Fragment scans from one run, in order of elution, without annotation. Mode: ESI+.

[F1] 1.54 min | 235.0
234.9(100%), 233.0(36%)
216.9(39%), 214.9(44%)
200.9(53%), 186.9(35%)
167.1(38%), 164.4(41%)
134.0(40%), 112.1(36%)
111.0(36%), 72.5(35%)
58.3(36%), 49.7(38%)

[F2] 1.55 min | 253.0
252.9(43%), 235.9(31%)
234.9(100%), 231.9(20%)
230.9(21%), 217.9(18%)
216.9(72%), 200.9(22%)
199.0(19%), 198.9(62%)
195.9(20%), 185.9(20%)
182.9(31%), 180.9(27%)

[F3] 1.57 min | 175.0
175.0(100%), 173.0(23%)
167.0(26%), 157.0(46%)
156.0(24%), 153.0(23%)
146.5(23%), 141.0(29%)
139.0(99%), 121.0(61%)
116.9(43%), 116.0(25%)
92.0(24%), 60.1(22%)

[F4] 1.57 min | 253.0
235.9(29%), 234.9(100%)
218.0(24%), 216.9(70%)
205.0(25%), 198.9(65%)
190.0(29%), 185.9(27%)
180.9(35%), 173.0(23%)
120.9(23%), 64.9(26%)
54.2(25%), 48.8(26%)

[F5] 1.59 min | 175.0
175.0(30%), 175.0(66%)
159.0(25%), 157.0(36%)
156.0(37%), 146.0(24%)
139.0(100%), 134.0(24%)
118.9(28%), 116.9(25%)
105.6(30%), 98.0(33%)
79.1(27%), 67.3(25%)

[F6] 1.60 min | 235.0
235.0(100%), 216.9(59%)
200.4(52%), 199.9(59%)
199.0(53%), 168.9(39%)
167.9(37%), 165.9(40%)
164.0(44%), 155.9(52%)
154.0(48%), 132.0(37%)
105.0(36%), 83.8(45%)

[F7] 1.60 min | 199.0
193.0(43%), 177.0(51%)
176.0(31%), 175.0(100%)
169.0(31%), 159.0(80%)
158.0(32%), 157.0(69%)
139.0(31%), 139.0(98%)
134.9(38%), 122.9(63%)
122.0(31%), 120.9(66%)

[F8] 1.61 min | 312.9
312.9(49%), 294.9(100%)
276.9(35%), 273.9(35%)
272.9(35%), 264.9(37%)
263.9(33%), 258.9(61%)
238.4(35%), 227.9(33%)
215.9(37%), 194.9(35%)
156.2(33%), 156.1(38%)

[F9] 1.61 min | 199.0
192.2(24%), 175.0(86%)
159.0(31%), 157.0(57%)
151.0(23%), 143.9(23%)
141.0(48%), 140.0(31%)
139.9(25%), 139.0(100%)
132.9(31%), 122.0(35%)
120.9(29%), 88.6(25%)

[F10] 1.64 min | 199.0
177.0(39%), 175.0(97%)
159.0(26%), 157.0(100%)
157.0(65%), 146.0(26%)
141.0(41%), 139.0(28%)
127.9(30%), 123.4(31%)
123.0(30%), 121.0(54%)
118.9(26%), 115.4(26%)

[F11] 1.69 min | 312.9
294.9(100%), 278.9(42%)
276.9(99%), 269.9(41%)
262.9(76%), 258.9(47%)
255.9(46%), 253.0(44%)
246.9(54%), 230.9(41%)
221.9(40%), 215.4(41%)
199.4(54%), 111.4(42%)

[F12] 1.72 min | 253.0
252.9(39%), 236.9(22%)
235.0(30%), 230.9(24%)
219.0(22%), 216.9(49%)
198.9(100%), 190.9(22%)
186.4(26%), 149.3(24%)
141.8(22%), 116.0(23%)
115.3(22%), 74.5(23%)

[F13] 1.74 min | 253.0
253.0(32%), 238.9(24%)
235.9(38%), 234.9(90%)
216.9(100%), 200.9(36%)
198.9(91%), 197.9(24%)
194.0(24%), 189.4(25%)
184.9(27%), 180.9(48%)
132.9(24%), 60.2(24%)

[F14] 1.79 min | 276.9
266.9(54%), 248.9(32%)
240.9(38%), 239.9(38%)
235.0(100%), 219.0(31%)
217.4(40%), 216.9(32%)
212.9(36%), 198.9(71%)
180.9(40%), 105.0(39%)
100.5(32%), 72.3(32%)

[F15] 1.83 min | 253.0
252.9(35%), 237.0(46%)
234.9(100%), 218.9(28%)
217.9(35%), 216.9(53%)
208.9(26%), 200.9(19%)
199.9(22%), 198.9(84%)
185.9(18%), 180.9(26%)
160.9(20%), 135.9(20%)

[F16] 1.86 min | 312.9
301.9(29%), 296.2(34%)
295.9(29%), 294.9(100%)
277.9(52%), 276.9(69%)
266.4(47%), 261.9(34%)
259.9(38%), 258.9(57%)
242.9(34%), 233.9(34%)
218.1(27%), 179.3(32%)

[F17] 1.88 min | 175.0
175.0(100%), 159.0(43%)
157.0(33%), 157.0(78%)
152.9(30%), 141.0(37%)
140.0(25%), 139.0(37%)
135.0(21%), 134.9(26%)
130.0(21%), 125.0(25%)
120.9(24%), 116.9(19%)

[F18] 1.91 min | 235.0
234.9(100%), 217.9(32%)
216.9(54%), 214.0(37%)
213.4(32%), 209.4(40%)
208.9(34%), 204.5(36%)
198.9(59%), 173.5(34%)
168.9(39%), 152.2(40%)
140.9(32%), 83.7(34%)

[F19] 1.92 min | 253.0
236.9(21%), 236.0(28%)
234.9(100%), 222.9(19%)
217.0(18%), 216.9(44%)
208.9(21%), 204.9(18%)
200.9(19%), 200.9(24%)
198.9(61%), 183.9(29%)
116.4(19%), 73.7(18%)

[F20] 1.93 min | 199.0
191.9(27%), 177.0(43%)
175.0(89%), 157.0(67%)
150.6(29%), 141.0(46%)
140.0(27%), 138.9(100%)
135.0(34%), 134.9(26%)
132.0(28%), 121.0(39%)
116.9(29%), 116.0(30%)

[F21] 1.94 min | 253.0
236.0(32%), 235.0(100%)
217.9(17%), 216.9(46%)
200.9(17%), 199.9(24%)
198.9(87%), 188.6(17%)
180.9(41%), 178.0(15%)
132.9(16%), 105.0(16%)
88.5(17%), 79.4(16%)

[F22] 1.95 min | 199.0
175.0(100%), 169.0(23%)
159.0(25%), 157.0(44%)
142.0(23%), 141.0(43%)
139.0(37%), 139.0(54%)
134.9(26%), 121.0(43%)
113.8(22%), 95.3(23%)
93.2(22%), 47.8(26%)

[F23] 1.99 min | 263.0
235.0(63%), 234.9(100%)
227.0(45%), 218.9(58%)
216.9(61%), 202.9(47%)
199.0(49%), 198.9(75%)
197.0(45%), 191.9(54%)
182.9(52%), 178.9(59%)
135.0(45%), 67.0(47%)

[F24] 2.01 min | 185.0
173.0(28%), 146.0(26%)
144.0(28%), 143.0(60%)
139.0(34%), 134.5(26%)
134.0(100%), 127.9(29%)
125.0(27%), 116.9(29%)
116.0(38%), 107.0(55%)
98.0(27%), 89.0(26%)

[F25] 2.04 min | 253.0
253.0(24%), 236.9(25%)
234.9(81%), 216.9(50%)
214.9(19%), 208.9(23%)
203.9(18%), 198.9(100%)
180.9(39%), 165.0(22%)
146.7(18%), 127.0(18%)
89.8(22%), 76.3(20%)

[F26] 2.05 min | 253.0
253.0(17%), 236.9(21%)
236.0(21%), 235.0(100%)
217.9(17%), 216.9(57%)
208.9(21%), 198.9(36%)
194.9(18%), 184.9(17%)
180.9(18%), 68.1(15%)
52.1(16%), 49.6(15%)

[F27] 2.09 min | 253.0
253.0(24%), 236.9(44%)
236.0(28%), 235.0(100%)
219.0(20%), 217.9(22%)
216.9(71%), 209.9(20%)
200.9(31%), 198.9(76%)
185.9(18%), 182.9(19%)
180.9(22%), 73.7(18%)

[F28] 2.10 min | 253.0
253.0(14%), 242.9(10%)
237.0(24%), 235.9(19%)
235.0(100%), 216.9(57%)
201.9(12%), 200.9(14%)
198.9(32%), 196.5(12%)
190.4(12%), 183.9(18%)
180.9(25%), 168.9(18%)

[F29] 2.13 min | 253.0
252.9(26%), 236.0(19%)
234.9(100%), 231.4(13%)
230.9(20%), 229.5(12%)
217.9(17%), 216.9(62%)
201.9(13%), 198.9(49%)
186.9(13%), 183.9(14%)
180.9(31%), 56.8(12%)

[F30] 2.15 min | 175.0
175.0(41%), 172.9(19%)
169.4(17%), 159.0(30%)
157.0(100%), 156.0(19%)
141.0(29%), 138.9(63%)
134.0(17%), 122.9(20%)
121.0(32%), 118.9(18%)
117.0(18%), 99.6(20%)

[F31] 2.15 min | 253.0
252.9(18%), 247.9(15%)
236.0(14%), 235.0(100%)
218.9(24%), 218.0(29%)
216.9(52%), 204.9(17%)
199.9(15%), 198.9(63%)
193.9(15%), 168.9(17%)
164.0(16%), 71.1(15%)

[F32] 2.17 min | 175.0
175.0(53%), 157.0(77%)
150.9(24%), 143.0(24%)
141.0(41%), 139.0(100%)
130.4(29%), 128.4(27%)
125.0(27%), 121.0(38%)
98.0(28%), 96.8(26%)
90.0(23%), 89.5(25%)

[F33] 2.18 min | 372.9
372.9(44%), 354.9(100%)
346.9(48%), 336.9(62%)
335.9(49%), 331.9(40%)
319.9(55%), 318.9(68%)
306.9(56%), 291.0(50%)
284.9(42%), 267.4(60%)
206.9(47%), 84.8(57%)

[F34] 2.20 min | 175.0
175.0(100%), 157.0(29%)
157.0(78%), 140.0(27%)
138.9(95%), 135.0(26%)
134.0(31%), 125.5(32%)
125.0(66%), 98.5(29%)
98.0(28%), 89.0(28%)
80.9(28%), 52.5(27%)

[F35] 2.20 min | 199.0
195.0(25%), 177.0(32%)
176.0(33%), 175.0(31%)
167.0(22%), 159.0(27%)
157.0(100%), 146.0(26%)
143.9(23%), 141.0(26%)
140.0(37%), 139.0(28%)
132.3(22%), 120.9(21%)

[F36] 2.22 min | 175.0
175.0(66%), 164.0(30%)
159.0(33%), 157.0(95%)
153.9(30%), 141.0(50%)
140.9(50%), 139.0(100%)
138.9(30%), 134.9(32%)
134.0(66%), 129.9(33%)
108.0(31%), 98.0(33%)

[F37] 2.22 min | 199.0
195.0(28%), 193.5(32%)
177.0(56%), 176.0(31%)
175.0(100%), 159.0(47%)
157.0(66%), 155.0(28%)
153.0(31%), 151.0(48%)
139.0(48%), 135.1(33%)
121.0(30%), 116.0(49%)

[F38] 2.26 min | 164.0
164.0(31%), 157.0(27%)
146.4(28%), 143.0(75%)
135.9(30%), 134.9(32%)
134.0(94%), 125.5(35%)
125.0(100%), 116.9(57%)
116.0(58%), 96.0(28%)
88.9(59%), 50.0(28%)

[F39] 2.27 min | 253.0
253.0(43%), 237.0(26%)
234.9(100%), 218.9(21%)
218.9(18%), 216.9(63%)
216.8(19%), 199.9(19%)
198.9(73%), 194.9(20%)
158.9(17%), 144.0(21%)
98.7(18%), 60.7(19%)

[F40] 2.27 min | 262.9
254.9(33%), 244.9(26%)
235.0(100%), 230.9(31%)
216.9(46%), 204.9(30%)
198.9(56%), 184.0(30%)
180.9(45%), 179.9(25%)
178.9(26%), 176.6(36%)
125.0(30%), 116.9(27%)

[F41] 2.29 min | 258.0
239.4(62%), 234.9(100%)
217.0(53%), 214.9(51%)
212.3(51%), 204.7(61%)
200.9(91%), 190.9(54%)
188.0(57%), 168.1(47%)
164.0(48%), 133.5(47%)
115.1(47%), 97.0(48%)

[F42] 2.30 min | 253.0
253.0(33%), 237.0(24%)
235.0(100%), 231.4(17%)
218.9(16%), 216.9(47%)
200.9(23%), 198.9(44%)
191.9(16%), 183.9(16%)
180.9(35%), 156.3(17%)
124.1(21%), 98.1(19%)

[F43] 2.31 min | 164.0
157.0(37%), 146.0(32%)
144.0(36%), 140.8(33%)
134.0(35%), 125.5(38%)
125.0(100%), 116.9(33%)
116.0(33%), 107.0(73%)
105.0(34%), 98.0(75%)
90.0(36%), 89.0(37%)

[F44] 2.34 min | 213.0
171.0(35%), 164.0(47%)
145.9(34%), 143.0(47%)
136.9(32%), 136.0(33%)
127.9(34%), 125.0(100%)
116.0(51%), 115.9(34%)
107.0(48%), 101.7(31%)
98.0(54%), 89.0(36%)

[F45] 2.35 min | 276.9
258.0(35%), 236.9(46%)
235.0(100%), 216.9(55%)
201.1(33%), 198.9(58%)
195.9(33%), 194.9(53%)
183.9(38%), 181.9(31%)
165.9(35%), 162.9(31%)
134.9(31%), 133.0(38%)

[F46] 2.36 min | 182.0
164.0(24%), 155.9(27%)
153.0(42%), 143.0(67%)
142.0(20%), 135.0(28%)
134.5(23%), 134.0(100%)
125.0(67%), 120.9(22%)
116.0(30%), 107.0(29%)
104.9(20%), 98.0(47%)

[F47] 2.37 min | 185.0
173.0(23%), 153.0(27%)
143.5(48%), 143.0(62%)
134.0(100%), 125.5(26%)
121.0(22%), 117.0(22%)
116.9(26%), 116.0(60%)
107.5(24%), 107.0(64%)
98.0(44%), 89.0(72%)

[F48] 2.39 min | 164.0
164.0(34%), 155.0(25%)
148.1(25%), 143.0(45%)
134.0(100%), 127.9(26%)
126.0(28%), 125.0(54%)
120.9(28%), 107.0(25%)
104.1(24%), 99.0(24%)
89.0(25%), 51.0(24%)

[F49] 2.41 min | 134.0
134.0(59%), 125.9(46%)
124.9(42%), 120.9(43%)
116.9(100%), 107.0(56%)
98.0(49%), 58.3(43%)

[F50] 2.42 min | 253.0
253.0(40%), 246.8(24%)
236.9(29%), 236.0(28%)
234.9(72%), 221.9(20%)
218.9(33%), 216.9(74%)
199.9(20%), 198.9(100%)
180.9(37%), 176.0(20%)
171.0(24%), 154.9(21%)

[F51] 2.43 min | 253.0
253.0(27%), 236.9(30%)
234.9(100%), 218.9(21%)
216.9(76%), 208.9(57%)
204.9(20%), 201.9(20%)
200.9(39%), 198.9(99%)
182.9(21%), 180.9(41%)
157.0(23%), 62.7(32%)

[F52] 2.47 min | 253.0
253.0(36%), 234.9(100%)
219.9(14%), 216.9(83%)
201.9(16%), 200.9(19%)
199.9(21%), 198.9(74%)
183.9(24%), 154.9(14%)
149.9(14%), 134.9(14%)
63.1(14%), 48.5(14%)

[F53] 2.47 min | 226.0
182.9(29%), 181.9(29%)
175.0(37%), 173.9(43%)
167.0(34%), 164.0(29%)
157.0(100%), 148.9(36%)
146.9(40%), 124.0(32%)
120.9(47%), 115.0(25%)
109.1(25%), 59.9(34%)

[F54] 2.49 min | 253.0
253.0(28%), 237.9(25%)
235.0(100%), 232.9(24%)
229.9(23%), 216.9(58%)
201.9(22%), 199.9(29%)
198.9(68%), 178.8(20%)
177.4(22%), 157.0(21%)
139.0(20%), 59.3(21%)

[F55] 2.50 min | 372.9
362.4(44%), 357.9(42%)
356.9(38%), 354.9(98%)
347.9(48%), 336.9(100%)
321.9(44%), 318.9(39%)
315.9(41%), 314.4(64%)
258.3(48%), 215.9(40%)
162.0(44%), 152.9(37%)

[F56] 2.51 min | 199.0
179.0(35%), 177.0(40%)
175.0(100%), 168.9(41%)
159.0(49%), 157.0(59%)
143.0(38%), 141.0(79%)
140.0(35%), 139.0(50%)
128.9(44%), 122.9(64%)
120.9(50%), 50.3(36%)

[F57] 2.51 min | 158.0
147.0(56%), 143.0(28%)
136.9(28%), 134.9(54%)
134.5(33%), 134.0(85%)
126.0(28%), 125.0(100%)
116.0(47%), 107.0(53%)
100.0(37%), 89.5(58%)
89.0(33%), 59.7(28%)

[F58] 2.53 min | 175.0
175.0(100%), 173.0(44%)
159.0(23%), 158.0(31%)
157.0(76%), 143.0(23%)
141.0(52%), 139.0(29%)
127.0(26%), 125.0(24%)
122.8(22%), 121.0(39%)
120.9(48%), 116.0(24%)

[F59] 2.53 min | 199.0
175.0(100%), 159.0(34%)
158.0(33%), 157.0(83%)
155.0(27%), 146.3(34%)
141.0(35%), 139.9(26%)
138.9(78%), 134.9(49%)
122.9(26%), 113.5(29%)
75.9(28%), 58.1(37%)

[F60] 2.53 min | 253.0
237.0(20%), 234.9(100%)
218.9(44%), 217.1(15%)
216.9(63%), 199.9(16%)
198.9(47%), 194.9(28%)
186.9(16%), 180.9(28%)
166.9(14%), 117.5(15%)
117.0(17%), 105.2(14%)

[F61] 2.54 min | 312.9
312.9(42%), 300.4(40%)
296.9(100%), 294.9(39%)
294.0(33%), 276.9(70%)
273.9(35%), 269.9(47%)
265.4(32%), 264.9(36%)
230.9(39%), 210.9(34%)
201.6(35%), 142.0(33%)

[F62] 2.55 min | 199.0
195.0(38%), 194.9(44%)
177.0(53%), 176.0(43%)
175.0(100%), 159.0(66%)
158.0(58%), 157.0(36%)
141.0(29%), 139.0(70%)
122.9(82%), 121.0(42%)
116.9(59%), 103.4(32%)

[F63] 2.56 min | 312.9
299.9(54%), 294.9(83%)
290.0(43%), 281.9(46%)
276.9(100%), 274.9(42%)
273.9(42%), 262.4(42%)
258.9(69%), 258.9(66%)
213.9(56%), 203.0(45%)
142.0(47%), 138.2(46%)

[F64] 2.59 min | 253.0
253.0(29%), 236.0(17%)
234.9(100%), 229.9(17%)
218.9(16%), 217.9(22%)
216.9(92%), 208.9(34%)
205.5(15%), 201.9(15%)
198.9(86%), 161.0(17%)
146.9(16%), 97.9(15%)

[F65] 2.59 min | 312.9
299.9(29%), 295.2(29%)
294.9(100%), 276.9(48%)
272.9(42%), 268.9(37%)
260.9(27%), 258.9(37%)
240.9(30%), 222.9(29%)
216.9(34%), 199.0(26%)
156.9(29%), 115.6(29%)

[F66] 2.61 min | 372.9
358.9(20%), 356.9(19%)
355.9(25%), 354.9(100%)
354.5(21%), 338.9(26%)
336.9(23%), 332.9(21%)
320.9(24%), 318.9(35%)
298.4(23%), 294.9(25%)
263.4(24%), 134.9(22%)

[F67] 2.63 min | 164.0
156.0(24%), 155.0(35%)
143.5(38%), 143.0(24%)
135.0(25%), 134.0(78%)
125.0(60%), 119.9(27%)
116.9(27%), 116.0(33%)
108.0(27%), 107.0(100%)
89.0(27%), 77.2(28%)

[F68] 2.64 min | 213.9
183.4(28%), 180.0(27%)
173.0(31%), 157.0(46%)
145.5(27%), 143.0(62%)
134.5(32%), 134.0(99%)
133.9(35%), 125.0(100%)
116.0(32%), 107.5(32%)
107.0(28%), 98.0(27%)

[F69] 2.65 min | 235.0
235.0(100%), 216.9(31%)
216.9(65%), 198.9(50%)
184.5(22%), 182.9(31%)
176.9(28%), 170.0(23%)
168.9(43%), 162.9(30%)
151.9(25%), 138.9(29%)
120.0(28%), 52.2(22%)

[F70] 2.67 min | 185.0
175.0(44%), 165.0(34%)
158.0(29%), 143.0(80%)
139.0(41%), 134.0(100%)
132.9(34%), 125.0(36%)
125.0(86%), 121.0(29%)
116.0(28%), 107.0(70%)
98.5(29%), 89.5(32%)

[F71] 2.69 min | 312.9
300.9(34%), 299.9(32%)
295.9(24%), 294.9(72%)
278.9(27%), 277.0(25%)
276.9(100%), 258.9(35%)
247.9(29%), 247.4(30%)
230.9(24%), 220.4(25%)
196.9(24%), 51.0(26%)

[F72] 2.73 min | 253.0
252.9(29%), 240.4(19%)
235.9(18%), 234.9(100%)
218.9(21%), 217.9(18%)
216.9(19%), 198.9(33%)
184.9(18%), 181.0(19%)
180.9(20%), 154.9(21%)
152.9(21%), 74.8(17%)

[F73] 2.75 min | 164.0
164.0(26%), 155.0(25%)
153.0(24%), 143.0(100%)
137.4(24%), 136.0(26%)
134.9(27%), 125.0(25%)
118.9(28%), 116.9(38%)
116.0(48%), 107.0(26%)
98.5(24%), 98.0(28%)

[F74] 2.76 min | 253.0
234.9(100%), 230.9(22%)
217.9(28%), 216.9(63%)
209.9(19%), 200.9(25%)
199.9(18%), 198.9(78%)
185.9(24%), 180.9(26%)
166.9(19%), 160.1(19%)
155.5(19%), 94.1(19%)

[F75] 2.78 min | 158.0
143.0(100%), 135.0(49%)
134.9(40%), 134.0(88%)
125.5(68%), 125.0(77%)
119.0(38%), 116.9(46%)
116.0(48%), 108.5(57%)
107.0(55%), 99.0(43%)
98.0(88%), 90.0(56%)

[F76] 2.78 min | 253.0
253.0(18%), 252.9(20%)
248.9(17%), 234.9(100%)
216.9(50%), 215.0(16%)
212.9(26%), 208.4(19%)
198.9(73%), 192.8(18%)
180.9(25%), 162.0(16%)
120.5(18%), 53.7(18%)

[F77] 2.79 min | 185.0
183.0(34%), 157.0(38%)
157.0(36%), 155.0(36%)
143.0(63%), 139.0(33%)
134.9(47%), 134.0(36%)
134.0(100%), 125.0(62%)
121.0(49%), 116.0(37%)
107.0(77%), 98.0(88%)

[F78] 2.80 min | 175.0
175.0(100%), 169.0(30%)
165.0(28%), 165.0(35%)
164.0(46%), 162.0(41%)
159.0(45%), 157.0(59%)
153.0(26%), 139.0(80%)
136.9(37%), 121.0(45%)
120.9(31%), 89.0(31%)

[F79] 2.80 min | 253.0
253.0(27%), 237.0(23%)
235.9(25%), 235.0(100%)
217.9(27%), 216.9(34%)
208.9(26%), 199.9(21%)
198.9(80%), 164.0(18%)
136.1(16%), 121.0(15%)
99.8(15%), 93.1(15%)

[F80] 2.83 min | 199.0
178.0(31%), 177.0(36%)
176.0(48%), 175.0(100%)
162.9(32%), 159.0(30%)
158.0(55%), 157.0(72%)
151.4(36%), 141.0(42%)
139.0(69%), 122.9(91%)
121.0(35%), 66.6(34%)

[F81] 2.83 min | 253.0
248.9(13%), 236.9(16%)
234.9(52%), 231.9(14%)
229.9(13%), 216.9(53%)
200.9(13%), 199.9(15%)
199.9(13%), 198.9(100%)
168.9(12%), 162.4(15%)
135.0(13%), 71.4(12%)

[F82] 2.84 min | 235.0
235.0(100%), 231.9(29%)
216.9(38%), 215.9(28%)
208.9(45%), 198.9(38%)
194.9(27%), 193.0(27%)
172.9(25%), 165.9(29%)
147.2(27%), 124.0(26%)
121.0(25%), 105.0(41%)

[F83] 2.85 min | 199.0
195.0(23%), 175.0(100%)
159.0(27%), 158.0(41%)
157.0(74%), 143.0(23%)
141.0(95%), 139.0(71%)
137.1(24%), 122.9(41%)
116.0(21%), 110.9(25%)
109.6(22%), 52.8(28%)

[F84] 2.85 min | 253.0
238.9(16%), 236.0(23%)
234.9(100%), 231.9(14%)
217.0(18%), 216.9(38%)
213.9(19%), 212.9(14%)
198.9(36%), 194.9(14%)
193.1(14%), 180.9(17%)
140.3(17%), 73.2(14%)

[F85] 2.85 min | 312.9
294.9(76%), 292.9(30%)
286.9(29%), 278.9(27%)
276.9(54%), 271.9(38%)
271.4(36%), 260.9(29%)
259.9(31%), 258.9(100%)
237.9(26%), 209.9(28%)
150.5(25%), 78.7(30%)

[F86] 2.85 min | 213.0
195.9(29%), 165.0(32%)
144.0(37%), 143.0(35%)
137.0(39%), 134.5(33%)
134.0(100%), 127.9(30%)
127.4(29%), 125.0(61%)
118.4(33%), 107.0(32%)
98.5(32%), 79.6(30%)

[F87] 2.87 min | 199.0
195.0(36%), 191.0(24%)
177.0(35%), 175.0(100%)
173.5(21%), 157.0(33%)
157.0(77%), 141.0(47%)
139.0(66%), 122.9(33%)
120.4(20%), 116.9(30%)
91.2(22%), 56.3(22%)

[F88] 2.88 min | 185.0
159.0(34%), 157.0(44%)
139.0(46%), 137.0(37%)
135.0(33%), 134.0(99%)
125.0(100%), 123.0(35%)
120.9(35%), 107.0(94%)
98.5(37%), 98.0(72%)
93.0(35%), 88.9(38%)

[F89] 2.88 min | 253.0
234.9(100%), 233.9(26%)
230.9(23%), 216.9(52%)
198.9(95%), 198.1(19%)
193.9(20%), 189.5(19%)
185.9(19%), 180.9(31%)
178.9(20%), 150.7(19%)
135.4(19%), 49.6(20%)

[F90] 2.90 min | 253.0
252.9(19%), 235.9(15%)
234.9(100%), 217.9(15%)
216.9(33%), 208.9(31%)
199.4(15%), 198.9(62%)
182.1(19%), 180.9(22%)
178.9(18%), 167.9(15%)
130.0(16%), 47.8(15%)

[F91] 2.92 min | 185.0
185.0(31%), 155.0(57%)
152.9(51%), 146.0(30%)
143.5(32%), 143.0(29%)
134.0(100%), 126.0(30%)
125.5(32%), 125.0(30%)
107.5(31%), 107.0(56%)
102.2(31%), 98.0(60%)

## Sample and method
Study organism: Actinomyces
Mass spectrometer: maXis
Data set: ICBG Stuffs Upload
Repository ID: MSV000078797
